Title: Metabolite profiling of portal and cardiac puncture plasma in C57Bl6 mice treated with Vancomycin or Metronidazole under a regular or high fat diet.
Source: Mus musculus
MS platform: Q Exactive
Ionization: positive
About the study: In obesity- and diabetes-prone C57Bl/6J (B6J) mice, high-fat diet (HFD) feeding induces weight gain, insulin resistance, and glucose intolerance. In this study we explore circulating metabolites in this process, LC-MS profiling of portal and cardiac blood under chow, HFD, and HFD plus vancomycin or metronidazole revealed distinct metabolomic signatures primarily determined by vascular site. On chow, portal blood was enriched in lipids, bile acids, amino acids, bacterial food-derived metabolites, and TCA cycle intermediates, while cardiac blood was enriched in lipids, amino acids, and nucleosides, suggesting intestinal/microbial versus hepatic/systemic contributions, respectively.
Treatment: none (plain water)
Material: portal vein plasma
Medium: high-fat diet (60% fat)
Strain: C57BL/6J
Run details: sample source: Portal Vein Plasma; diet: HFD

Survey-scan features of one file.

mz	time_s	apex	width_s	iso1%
352.989	466	2.5e5	2	-
330.109	466	2.1e5	4	-
667.255	466	1.9e5	3	-
277.103	466	1.7e5	10	-
102.054	466	2.5e6	3	-
130.049	466	1.8e6	2	-
566.317	466	1.0e6	4	-
717.319	466	1.9e5	2	21
337.015	466	1.9e5	2	-
629.296	466	1.6e5	2	-
207.997	466	7.1e5	4	-
192.023	466	2.5e5	3	-
84.044	466	3.5e5	3	-
331.949	466	2.5e5	4	-
548.308	467	1.4e6	3	26
164.028	467	5.5e5	3	-
628.294	467	4.9e5	3	-
567.321	467	3.0e5	4	-
532.277	467	3.0e5	2	-
151.096	467	2.0e5	3	-
282.117	467	2.5e5	3	-
532.335	468	2.9e5	3	37
242.924	468	1.6e5	3	-
130.086	468	3.5e5	3	-
150.112	468	5.8e5	3	-
626.277	468	5.3e5	3	35
376.205	468	2.3e5	2	-
181.961	468	8.8e5	3	-
246.168	469	2.2e6	3	15
610.304	469	2.8e5	3	-
128.106	469	2.6e5	6	-
602.279	469	5.5e5	7	35
537.294	469	4.9e5	5	-
502.325	469	3.1e5	2	-
165.987	469	1.3e6	4	-
478.325	469	4.8e5	2	35
508.337	469	4.5e5	4	33
130.082	469	2.1e5	4	-
318.188	469	1.5e5	2	-
423.272	470	2.2e5	4	-
88.039	470	1.0e6	4	-
150.013	470	8.4e5	5	-
510.389	470	5.5e5	4	26
536.291	470	1.8e6	5	-
645.340	470	2.4e5	2	-
661.314	470	1.7e5	3	-
124.333	470	1.7e5	2	-
124.082	471	7.5e5	4	-
465.283	471	5.4e5	5	59
587.308	471	2.0e5	2	-
777.980	471	2.4e5	2	91
118.064	471	2.4e5	15	-
765.980	472	2.4e5	3	103
556.275	472	1.7e5	5	-
120.101	472	1.4e6	1	-
540.362	472	6.4e5	3	33
86.096	472	6.4e5	2	-
245.148	472	1.9e5	3	-
586.305	473	6.6e5	8	-
116.106	473	3.2e5	4	-
540.303	473	1.6e5	5	-
508.373	473	8.1e5	3	29
120.101	473	1.6e6	1	6
90.976	474	4.5e5	5	-
167.153	474	4.4e5	84	-
140.999	474	2.6e5	5	-
120.101	474	1.1e6	2	-
144.981	474	2.8e5	20	-
189.051	474	1.7e5	5	-
244.153	475	1.8e5	4	-
102.127	475	1.6e6	3	-
202.118	476	1.6e6	6	-
482.321	476	1.6e6	4	25
532.277	476	1.3e6	3	24
520.278	476	5.2e5	2	28
562.323	476	2.8e5	4	33
142.947	476	1.9e5	11	-
516.303	476	1.4e6	3	28
629.346	476	1.0e6	4	28
504.303	476	5.3e5	3	32
645.320	476	2.7e5	3	35
627.330	476	2.4e5	3	34
697.332	476	2.4e5	2	28
421.256	476	1.9e5	4	51
584.290	476	1.6e5	2	29
653.346	476	2.4e5	4	33
344.981	476	2.0e5	2	-
492.213	476	1.7e5	4	-
165.966	476	1.1e6	2	4
372.049	477	9.6e5	3	10
646.119	477	2.3e5	3	23
313.033	477	9.8e5	4	9
520.314	477	8.6e5	3	26
546.350	477	4.3e5	5	31
578.133	477	3.9e5	2	18
535.092	477	2.9e5	3	18
492.306	477	2.5e5	3	28
276.994	477	1.7e5	3	-
483.079	477	1.7e5	3	-
149.992	477	2.9e6	4	4
356.075	477	2.5e6	4	10
261.020	477	7.2e5	3	8
329.007	477	6.6e5	3	-
467.105	477	5.8e5	3	13
615.367	477	4.7e5	3	33
522.353	477	3.3e5	6	-
689.160	477	2.8e5	2	17
424.062	477	2.0e5	4	20
245.047	477	1.7e6	3	7
348.068	477	3.7e5	5	14
131.081	477	3.2e5	4	-
130.086	477	2.7e5	3	-
504.339	478	1.9e6	3	26
120.101	478	8.3e5	2	-
758.562	478	3.9e5	4	40
91.051	478	2.9e5	4	-
786.593	478	2.9e5	5	-
513.335	478	2.0e5	3	-
100.075	478	2.0e5	20	-
468.306	479	2.3e6	3	24
601.316	479	2.3e5	3	26
512.332	479	8.2e5	3	-
550.288	479	2.5e5	4	34
91.058	479	1.3e6	1	-
490.287	479	1.1e6	3	29
118.060	479	1.1e6	3	3
534.314	479	6.2e5	3	28
506.261	479	5.4e5	4	24
140.042	479	3.9e5	3	-
474.288	479	3.2e5	7	-
90.058	479	2.3e5	4	-
355.279	480	9.0e5	4	18
156.016	480	8.5e5	3	4
445.285	480	1.7e5	5	53
131.117	480	4.7e5	3	7
104.070	480	1.7e5	3	-
304.173	481	7.4e5	5	16
487.296	481	4.4e5	5	41
106.086	481	3.1e5	3	-
114.091	481	1.2e6	3	8
102.127	482	1.7e6	7	-
134.044	482	5.7e5	2	6
217.103	482	2.1e5	11	13
563.798	482	1.6e5	3	70
176.028	482	1.7e5	3	-
240.179	482	1.6e5	13	-
143.117	483	5.5e5	4	8
133.068	483	3.2e5	3	12
254.134	483	2.3e5	2	13
76.039	483	1.7e6	1	-
171.016	483	7.4e5	1	-
120.002	483	3.6e5	1	-
173.077	483	2.9e5	12	9
429.243	483	2.3e5	4	22
552.808	483	1.9e5	4	83
134.044	483	6.7e5	5	5
334.257	483	4.8e5	3	19
126.091	483	4.1e5	4	8
541.817	483	2.3e5	3	28
75.099	483	4.9e5	85	-
204.675	483	2.2e5	3	-
331.057	484	3.1e5	2	-
87.055	484	1.2e6	2	4
518.319	484	1.1e6	6	28
154.047	484	4.8e5	3	-
208.971	484	3.2e5	3	-
239.147	484	2.1e5	27	-
177.024	484	1.8e6	3	5
192.998	484	1.1e6	3	6
546.350	484	3.4e5	5	35
562.344	484	1.8e5	4	36
116.034	484	6.7e5	2	5
354.137	484	2.7e5	3	18
135.976	484	1.9e5	5	-
120.002	485	7.4e5	2	-
88.039	485	2.6e5	5	-
358.206	485	1.9e5	6	-
87.055	485	1.3e6	4	4
173.014	485	1.0e6	3	5
156.039	485	2.2e5	3	-
134.057	485	2.1e5	3	-
233.075	485	3.9e5	11	14
259.091	485	2.4e5	3	20
780.544	485	1.6e5	5	-
782.561	485	1.6e5	4	37
478.060	486	5.8e5	3	21
138.015	486	2.9e5	3	-
120.003	486	7.0e5	2	-
172.019	486	6.1e5	3	18
152.067	486	5.4e5	3	7
84.080	486	2.4e5	3	-
213.037	486	2.3e5	3	-
500.042	486	1.8e5	3	-
548.366	486	1.6e5	3	31
175.082	486	1.0e6	3	6
421.038	486	7.2e5	3	20
302.017	486	6.2e5	6	-
427.300	486	4.2e5	5	38
540.363	486	2.6e5	3	33
197.063	486	1.9e5	3	-
443.269	486	1.8e5	4	-
136.021	486	1.8e5	24	-
214.084	486	1.6e5	2	-
526.385	486	1.6e5	3	36
389.970	487	2.6e5	6	-
391.064	487	1.8e5	6	21
102.127	487	1.7e6	5	-
367.988	487	1.6e6	5	11
130.049	487	1.3e6	1	-
344.011	487	9.4e5	6	-
383.962	487	3.0e5	5	13
345.136	488	9.0e5	3	16
496.301	488	6.2e5	6	47
100.111	488	2.4e5	22	-
115.122	488	2.1e5	18	-
182.984	489	5.0e5	9	-
84.044	489	3.2e5	1	-
141.958	489	2.0e5	9	-
151.143	490	2.8e6	3	7
418.294	490	1.6e5	4	48
467.230	490	1.6e5	4	-
139.122	490	3.8e5	28	-
509.309	490	2.4e5	4	58
514.057	490	2.1e5	3	22
467.298	490	1.6e5	4	37
492.075	491	8.1e5	3	22
127.049	491	5.4e5	3	-
203.113	491	3.9e5	3	-
186.028	491	2.3e5	3	-
247.165	491	9.9e5	11	16
510.146	491	2.5e5	3	32
222.987	491	2.4e5	4	-
124.086	491	1.8e5	10	-
272.206	491	3.5e5	4	-
193.057	491	2.1e5	4	-
126.054	491	2.0e5	23	-
375.062	491	1.9e5	4	-
302.157	491	1.7e5	2	-
84.044	492	2.5e6	2	6
244.585	492	8.5e5	3	33
171.075	492	7.8e5	3	-
242.020	492	2.1e5	2	-
638.141	492	1.9e5	3	-
167.021	492	1.7e6	4	-
488.164	492	1.2e6	3	27
116.065	492	1.1e6	1	-
219.096	492	1.1e6	4	-
526.120	492	3.2e5	3	-
265.099	492	2.1e5	1	-
269.693	492	1.8e5	3	-
101.070	492	1.6e6	4	-
131.046	492	2.9e5	3	-
192.043	492	1.7e5	6	-
116.065	492	1.9e6	2	-
148.073	492	1.5e6	4	-
337.107	492	5.4e5	5	-
168.005	492	4.7e5	5	-
170.055	492	4.2e5	5	-
161.091	492	2.8e5	3	-
241.078	492	1.9e5	3	-
290.157	493	1.9e6	3	15
315.125	493	1.1e6	5	-
203.138	493	8.7e5	3	-
148.081	493	3.8e5	4	-
207.013	493	1.2e6	5	-
132.101	493	6.8e5	9	-
461.069	493	3.0e5	4	-
527.139	493	2.4e5	4	-
231.132	493	5.0e5	4	-
157.096	494	3.2e5	5	-
359.088	494	4.5e5	5	-
114.066	494	2.1e5	5	-
183.073	494	1.7e5	3	-
240.100	494	4.5e5	4	-
176.007	495	4.0e5	3	-
118.064	495	2.7e5	20	-
512.332	495	6.8e5	3	28
328.083	495	1.9e5	2	-
360.135	495	4.3e5	3	-
297.077	495	2.3e5	2	-
534.313	496	5.3e5	3	28
240.179	496	1.9e5	4	-
217.128	496	6.7e5	3	-
518.816	496	4.9e5	6	50
154.026	496	3.4e5	2	-
276.178	496	1.9e5	4	-
220.018	497	7.4e5	4	8
413.320	497	1.8e5	3	-
90.976	497	2.4e5	10	-
104.102	498	1.7e6	4	-
143.153	498	6.5e5	134	-
249.106	498	2.0e5	4	-
531.321	499	2.0e5	3	-
207.205	500	4.6e5	2	-
243.182	500	9.1e5	3	14
81.017	500	3.6e5	36	-
105.103	500	1.5e6	4	9
199.156	501	3.3e5	3	-
148.113	501	2.1e5	5	-
496.300	502	1.9e5	1	-
160.058	502	1.6e5	1	-
219.141	503	7.9e5	4	7
240.179	503	2.0e5	7	-
357.294	503	9.2e5	3	19
179.151	504	2.0e5	3	20
170.032	504	2.5e6	1	-
102.127	504	1.6e6	12	9
385.289	504	7.5e5	5	20
276.142	504	4.0e5	4	14
228.006	504	2.7e5	11	-
142.990	504	1.9e5	4	-
540.327	504	1.3e6	8	59
139.122	504	4.0e5	53	-
111.020	504	2.3e5	2	-
90.054	505	1.9e6	2	-
750.416	505	2.1e5	4	49
375.713	505	1.3e6	4	-
111.020	505	3.1e5	8	-
184.071	505	1.6e5	4	-
140.995	506	7.6e5	12	-
376.214	506	5.7e5	5	24
176.040	506	5.5e5	5	-
163.122	506	2.5e5	5	-
188.977	506	2.2e5	13	-
235.091	506	1.7e5	4	-
143.958	506	6.5e5	10	-
86.096	506	2.6e5	1	-
679.332	506	2.1e5	4	-
612.796	506	1.8e5	2	-
155.055	506	2.0e5	5	-
90.054	507	2.6e6	4	-
145.954	507	4.1e5	9	-
145.169	507	3.4e5	166	-
142.990	507	2.6e5	8	-
163.964	507	2.1e5	9	-
235.995	507	2.0e5	3	-
186.980	507	1.8e6	12	8
678.330	507	8.1e5	3	-
525.282	507	3.9e5	3	11
141.982	507	2.9e5	10	-
438.176	507	2.5e5	4	-
301.100	507	2.4e5	4	-
432.169	507	2.3e5	3	-
275.026	507	2.2e5	2	-
547.264	507	9.6e5	4	18
205.081	507	4.6e5	4	-
307.108	507	3.4e5	4	-
152.021	507	3.2e5	8	-
518.314	507	2.4e5	8	55
496.337	507	2.1e5	13	-
417.198	508	5.1e5	4	8
234.000	508	4.1e5	4	-
264.141	508	3.2e5	3	-
114.066	508	6.5e5	6	-
185.988	508	2.5e5	12	-
134.080	509	1.1e6	2	-
163.132	509	7.3e5	92	13
139.987	509	5.5e5	12	-
131.533	509	2.9e5	10	-
161.969	509	2.6e5	12	-
226.011	509	6.6e5	12	-
190.118	510	3.5e5	4	-
116.070	510	1.1e6	2	-
257.201	510	9.8e5	3	27
189.122	510	9.1e5	4	-
173.200	510	3.6e5	50	14
563.342	510	3.5e5	6	-
583.400	510	1.9e5	3	38
360.135	510	1.8e5	5	-
329.152	511	4.0e5	2	13
113.070	511	2.6e5	3	-
292.203	511	1.0e6	4	26
123.080	511	2.6e5	27	-
177.099	511	2.3e5	4	-
214.058	511	9.9e5	3	8
220.065	511	3.4e5	3	-
428.331	511	1.8e5	4	29
562.339	512	1.6e6	8	54
181.987	512	2.0e5	16	-
146.080	512	7.0e5	4	-
100.111	512	2.6e5	27	-
409.112	512	2.3e5	7	44
245.074	513	3.7e5	31	-
301.209	513	1.9e5	5	37
387.305	513	2.8e5	3	-
116.070	513	9.1e5	6	-
118.086	514	5.3e5	3	-
144.555	515	2.3e5	2	-
343.085	515	1.5e6	4	15
327.111	515	1.5e6	4	16
118.086	515	7.8e5	4	-
288.103	515	4.9e5	4	17
154.067	515	3.3e5	3	14
609.251	515	3.1e5	3	31
194.095	515	3.0e5	3	22
174.580	515	1.7e5	4	-
631.233	516	1.6e5	4	38
272.206	516	1.6e5	5	-
198.087	516	4.3e5	3	-
221.168	518	1.4e6	4	26
